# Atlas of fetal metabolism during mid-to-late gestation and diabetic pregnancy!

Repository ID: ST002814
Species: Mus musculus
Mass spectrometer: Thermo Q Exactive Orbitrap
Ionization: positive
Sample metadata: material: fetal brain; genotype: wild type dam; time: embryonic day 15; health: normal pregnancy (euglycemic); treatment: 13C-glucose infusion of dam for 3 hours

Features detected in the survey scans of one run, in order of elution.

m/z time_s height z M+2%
212.1111 28 1.1e4 - -
199.0962 28 4.1e3 - -
104.0744 32 5.1e3 - -
212.1222 35 7.4e3 - -
126.0741 35 3.7e3 - -
73.0653 38 4.8e3 - -
163.0750 38 4.5e3 - -
138.0911 38 4.0e3 - -
346.0306 42 4.0e3 - -
212.0127 45 6.9e4 1 -
154.9899 45 1.3e4 - -
196.0163 45 6.6e3 - -
233.9820 45 4.8e3 - -
366.2090 45 4.3e3 - -
258.2056 45 4.3e3 - -
171.1048 49 4.5e3 - -
147.1125 49 4.4e3 - -
290.0335 49 4.3e3 - -
257.0614 49 4.2e3 - -
239.1280 49 4.1e3 - -
148.0341 49 3.8e3 - -
245.2104 49 3.4e3 - -
212.0625 52 5.1e4 1 -
339.6199 52 6.3e3 - -
143.0700 52 4.1e3 - -
627.1133 52 3.9e3 - -
104.0997 56 5.8e3 - -
309.1797 56 4.3e3 - -
241.2157 56 3.7e3 - -
319.1654 59 4.5e3 - -
223.1685 59 4.5e3 - -
240.1351 59 4.5e3 - -
190.1434 59 4.4e3 - -
194.1286 59 4.1e3 - -
468.3878 59 4.1e3 - -
228.0061 62 4.5e3 - -
241.1441 62 3.7e3 - -
212.0552 66 1.2e4 - -
225.1952 66 4.6e3 - -
317.1531 66 4.4e3 - -
234.1144 66 4.4e3 - -
257.0988 66 4.2e3 - -
185.1281 66 4.0e3 - -
191.1274 66 4.0e3 - -
196.1174 69 3.9e3 - -
212.1741 72 4.4e4 - -
382.0394 72 5.7e3 - -
141.0655 72 4.4e3 - -
213.1312 72 4.1e3 - -
331.1854 72 4.0e3 - -
212.0594 76 6.6e4 - -
212.1051 76 5.2e4 - -
672.3411 86 2.3e5 - -
72.7028 86 2.1e5 - -
876.5571 86 1.6e5 - -
762.5027 86 1.6e5 - -
504.6250 89 2.3e5 - -
760.5102 89 2.1e5 - -
86.7273 89 2.1e5 - -
90.0658 89 1.9e5 - -
89.9533 89 1.8e5 - -
370.2766 89 1.8e5 - -
860.6115 89 1.7e5 - -
89.7294 89 1.7e5 - -
794.5661 89 1.6e5 - -
359.3145 89 1.6e5 - -
294.8601 89 1.5e5 - -
752.5545 89 1.5e5 - -
344.2607 89 1.3e5 - -
92.5084 89 1.2e5 - -
89.3939 89 1.1e5 - -
452.3934 91 2.4e5 - -
526.4302 91 2.2e5 - -
733.0780 91 2.1e5 - -
576.4088 91 2.1e5 - -
78.3910 91 2.0e5 - -
84.7315 91 1.9e5 - -
570.4561 91 1.8e5 - -
716.5552 91 1.8e5 - -
87.1752 91 1.7e5 - -
84.0606 91 1.7e5 - -
348.3102 91 1.6e5 - -
496.4194 91 1.6e5 - -
732.3340 91 1.6e5 - -
772.5825 91 1.6e5 - -
78.6149 91 1.5e5 - -
87.5106 91 1.3e5 - -
306.2993 94 2.3e5 - -
563.2061 94 2.2e5 - -
320.3150 94 2.2e5 - -
288.2524 94 2.0e5 - -
356.2784 94 2.0e5 - -
364.3411 94 2.0e5 - -
380.3361 94 2.0e5 - -
286.2368 94 2.0e5 - -
563.6875 94 1.9e5 - -
424.3621 94 1.9e5 - -
818.6036 94 1.9e5 - -
341.3153 94 1.9e5 - -
468.3886 94 1.8e5 - -
140.8857 94 1.7e5 - -
396.3097 94 1.7e5 - -
700.4896 94 1.5e5 - -
297.2416 94 1.5e5 - -
70.0651 94 1.5e5 - -
72.0439 94 1.5e5 - -
701.5571 94 1.4e5 - -
311.3048 94 1.3e5 - -
690.5055 94 1.2e5 - -
184.0653 94 1.1e5 - -
676.4898 97 2.4e5 - -
83.0850 97 2.3e5 - -
222.1696 97 2.1e5 - -
182.1536 97 2.1e5 - -
184.1692 97 2.0e5 - -
135.0802 97 2.0e5 - -
149.0229 97 1.9e5 - -
292.2836 97 1.9e5 - -
302.2449 97 1.9e5 - -
316.2110 97 1.8e5 - -
254.2475 97 1.6e5 - -
226.2160 97 1.4e5 - -
125.0960 97 1.2e5 - -
480.3074 100 2.4e5 - -
109.1012 100 2.3e5 - -
520.3387 100 2.3e5 - -
295.2733 100 1.9e5 - -
71.0853 100 1.8e5 - -
171.1012 100 1.7e5 - -
246.1517 100 1.6e5 - -
483.4876 100 1.6e5 - -
272.1850 100 1.5e5 - -
294.2058 100 1.3e5 - -
280.3276 100 1.1e5 - -
70.8198 100 1.1e5 - -
620.6155 103 2.3e5 - -
208.1903 103 2.3e5 - -
326.2320 103 2.1e5 - -
544.3385 103 2.0e5 - -
175.0962 103 1.8e5 - -
267.1218 103 1.7e5 - -
398.3257 103 1.7e5 - -
228.1953 103 1.7e5 - -
766.5337 103 1.6e5 - -
332.2787 103 1.4e5 - -
212.2003 103 1.4e5 - -
345.2739 103 1.0e5 - -
283.3321 106 2.3e5 - -
107.0704 106 2.2e5 - -
300.2892 106 2.0e5 - -
401.1585 106 1.9e5 - -
200.1641 106 1.8e5 - -
502.2939 106 1.7e5 - -
438.2972 106 1.6e5 - -
224.1851 106 1.6e5 - -
225.1482 106 1.4e5 - -
290.2104 106 1.4e5 - -
195.1376 106 1.0e5 - -
372.3099 109 2.2e5 - -
388.2531 109 2.0e5 - -
262.2007 109 1.9e5 - -
365.3001 109 1.9e5 - -
209.1531 109 1.8e5 - -
309.2261 109 1.7e5 - -
166.1435 109 1.4e5 - -
180.1015 109 1.2e5 - -
169.1220 109 1.2e5 - -
432.2793 109 9.7e4 - -
226.1797 109 9.5e4 - -
207.1375 112 2.0e5 - -
210.1485 112 1.8e5 - -
301.2843 112 1.7e5 - -
244.2266 112 1.6e5 - -
416.3359 112 1.5e5 - -
266.2049 112 1.5e5 - -
183.1013 112 1.2e5 - -
258.2704 112 1.0e5 - -
141.0907 112 9.8e4 - -
183.1539 112 7.2e4 - -
343.2946 115 2.3e5 - -
292.2113 115 2.0e5 - -
158.1172 115 1.6e5 - -
283.2266 115 1.4e5 - -
256.1649 115 1.3e5 - -
186.1121 115 1.1e5 - -
328.3397 115 1.1e5 - -
221.1694 118 2.3e5 - -
216.1592 118 2.1e5 - -
198.1486 118 1.9e5 - -
121.1011 118 1.8e5 - -
72.0441 118 1.5e5 - -
246.2422 118 1.5e5 - -
213.1592 118 1.2e5 - -
228.1589 118 9.6e4 - -
128.1068 118 7.7e4 - -
313.1748 118 6.2e4 - -
174.1122 121 2.3e5 - -
201.1304 121 2.0e5 - -
212.1488 121 1.5e5 - -
229.1541 121 1.5e5 - -
260.1851 124 1.8e5 - -
217.1543 124 1.1e5 - -
359.3144 124 1.1e5 - -
125.0709 124 1.0e5 - -
383.3257 124 9.4e4 - -
146.1173 127 1.8e5 - -
194.1172 127 1.4e5 - -
591.3623 127 9.9e4 - -
212.0114 127 6.9e4 - -
112.0870 127 5.2e4 - -
194.0754 127 4.0e4 - -
151.0962 130 1.9e5 - -
192.1858 130 1.5e5 - -
197.0932 130 1.0e5 - -
304.2109 130 7.1e4 - -
331.2834 130 4.7e4 - -
172.1522 130 4.1e4 - -
168.1227 134 1.5e5 - -
381.2966 134 1.1e5 - -
156.1017 134 8.4e4 - -
130.0862 134 8.4e4 - -
174.0217 134 8.0e4 - -
162.1122 134 6.3e4 - -
206.0843 134 4.3e4 - -
280.3887 134 3.9e4 - -
224.1852 134 3.6e4 - -
202.0528 134 3.5e4 - -
173.1282 137 2.1e5 - -
208.1541 137 1.7e5 - -
100.0760 137 8.4e4 - -
579.3673 137 7.0e4 - -
155.0812 137 4.8e4 - -
354.2841 137 2.9e4 - -
152.0470 140 1.0e5 - -
136.0614 140 9.1e4 - -
509.1835 140 8.5e4 1 -
282.3242 140 7.0e4 - -
282.1562 143 1.7e5 - -
86.0605 143 7.2e4 - -
383.2165 143 5.4e4 - -
171.1375 143 2.7e4 - -
132.1018 146 5.0e4 - -
143.0813 146 2.8e4 - -
401.2465 146 2.7e4 - -
176.0373 149 1.4e5 - -
127.0501 149 6.3e4 - -
161.0918 149 5.7e4 - -
150.0382 149 4.3e4 - -
768.5516 149 2.7e4 - -
476.1664 149 2.6e4 - -
210.0792 153 7.3e4 - -
150.0581 153 6.9e4 - -
404.3262 153 5.8e4 - -
212.1304 153 5.6e4 - -
243.0970 153 5.3e4 - -
123.0590 153 4.9e4 - -
142.0861 153 4.9e4 - -
123.0699 153 4.8e4 - -
123.0506 153 4.0e4 - -
160.0966 156 1.3e5 - -
146.9801 156 1.1e5 - -
159.1126 156 6.2e4 - -
154.0495 156 6.0e4 - -
149.0458 156 5.9e4 - -
124.0524 156 4.1e4 - -
233.1494 156 3.2e4 - -
256.0584 156 2.6e4 - -
214.2525 156 2.5e4 - -
205.1262 156 1.9e4 - -
262.0234 159 1.4e5 - -
123.0404 159 6.9e4 - -
102.0552 159 5.9e4 - -
170.0921 159 3.7e4 - -
244.9970 159 3.4e4 - -
123.0507 159 3.4e4 - -
177.0408 159 1.7e4 - -
434.3343 159 1.7e4 - -
147.0762 162 5.7e4 - -
146.0726 162 2.7e4 - -
147.1013 162 1.5e4 - -
246.1694 165 2.1e5 - -
271.0740 165 1.6e5 - -
234.1331 165 9.9e4 - -
304.2991 165 4.3e4 - -
236.0724 165 3.7e4 - -
128.9534 165 2.3e4 - -
160.0425 165 2.0e4 - -
279.1334 165 1.9e4 - -
186.1235 165 1.4e4 - -
212.1274 168 8.9e4 - -
380.0860 168 8.5e4 - -
212.0755 168 2.6e4 - -
464.1438 168 2.0e4 - -
146.0328 168 1.9e4 - -
269.1602 168 1.9e4 - -
461.1802 168 1.6e4 - -
212.0139 172 8.5e4 - -
145.9800 172 3.3e4 - -
115.0503 172 3.0e4 - -
232.1924 172 2.1e4 - -
100.0217 172 1.8e4 - -
216.0663 172 1.8e4 - -
251.0539 172 1.7e4 - -
212.0840 175 8.1e4 - -
297.1438 175 3.5e4 - -
146.0074 175 2.6e4 - -
286.1026 178 1.4e5 1 -
164.0373 178 6.8e4 - -
169.0606 178 5.9e4 - -
189.1231 178 5.7e4 - -
150.0547 178 5.1e4 - -
282.2300 178 4.3e4 - -
282.4010 178 3.3e4 - -
232.1172 178 2.8e4 - -
212.1152 178 2.4e4 - -
232.1419 178 2.1e4 - -
145.0970 178 1.7e4 - -
309.3255 181 1.5e5 1 -
240.1014 181 8.5e4 - -
154.0607 181 6.0e4 - -
219.1335 181 5.6e4 - -
148.1329 181 4.7e4 - -
282.3322 181 4.1e4 - -
377.1446 181 3.2e4 - -
254.1015 181 2.3e4 - -
231.1429 181 1.8e4 - -
160.0602 181 1.7e4 - -
274.2733 181 1.4e4 - -
104.0723 181 1.3e4 - -
206.0807 184 8.2e4 - -
219.0181 184 4.5e4 - -
282.2951 184 4.5e4 - -
168.1017 184 4.1e4 - -
260.1600 184 2.4e4 - -
462.1502 184 2.2e4 - -
118.1227 184 1.9e4 - -
317.1532 184 1.7e4 - -
232.1658 184 1.5e4 - -
312.1294 187 1.3e5 - -
206.0479 187 5.6e4 - -
188.0916 187 2.9e4 - -
229.0816 187 2.6e4 - -
223.1075 187 2.1e4 - -
305.0849 187 2.0e4 - -
316.1498 187 2.0e4 - -
225.0899 187 1.2e4 - -
283.1030 191 2.2e5 1 -
151.0612 191 1.4e5 - -
276.1799 191 1.1e5 - -
220.1279 191 8.5e4 - -
217.1180 191 6.9e4 - -
212.1747 191 6.3e4 - -
224.0912 191 3.1e4 - -
261.0279 191 2.9e4 - -
170.0809 191 2.4e4 - -
164.0915 191 2.3e4 - -
241.1046 191 1.9e4 - -
180.0873 191 1.7e4 - -
453.1865 194 8.2e4 1 -
220.1351 194 2.6e4 - -
223.0958 194 1.9e4 - -
226.0818 194 1.3e4 - -
221.0586 194 1.3e4 - -
215.1637 194 1.3e4 - -
220.0299 197 1.5e5 1 -
258.0732 197 1.5e5 1 -
461.2094 197 1.2e5 1 -
212.0120 197 9.1e4 - -
165.0860 197 6.2e4 - -
323.0946 197 2.6e4 - -
274.1643 197 1.6e4 - -
405.1985 197 1.4e4 - -
220.1087 200 1.4e5 - -
324.0907 200 9.1e4 - -
150.1122 200 8.9e4 - -
113.0347 200 5.6e4 - -
220.1031 200 5.1e4 - -
220.0731 200 4.2e4 - -
276.1951 200 4.0e4 - -
220.1001 200 3.1e4 - -
191.0481 200 2.2e4 - -
265.1752 200 2.0e4 - -
434.0377 200 1.9e4 - -
88.0219 200 1.7e4 - -
151.1116 200 1.5e4 - -
151.0864 200 1.4e4 - -
186.1235 200 1.3e4 - -
221.1573 200 1.1e4 - -
220.2022 203 1.1e5 - -
281.2944 203 1.1e5 1 -
98.0233 203 2.8e4 - -
257.1123 203 2.8e4 - -
220.1384 203 2.7e4 - -
220.0924 203 2.6e4 - -
156.9981 203 1.7e4 - -
268.0975 203 1.7e4 - -
171.0996 203 1.6e4 - -
480.2304 203 1.5e4 - -
257.1682 203 1.4e4 - -
191.1023 203 1.4e4 - -
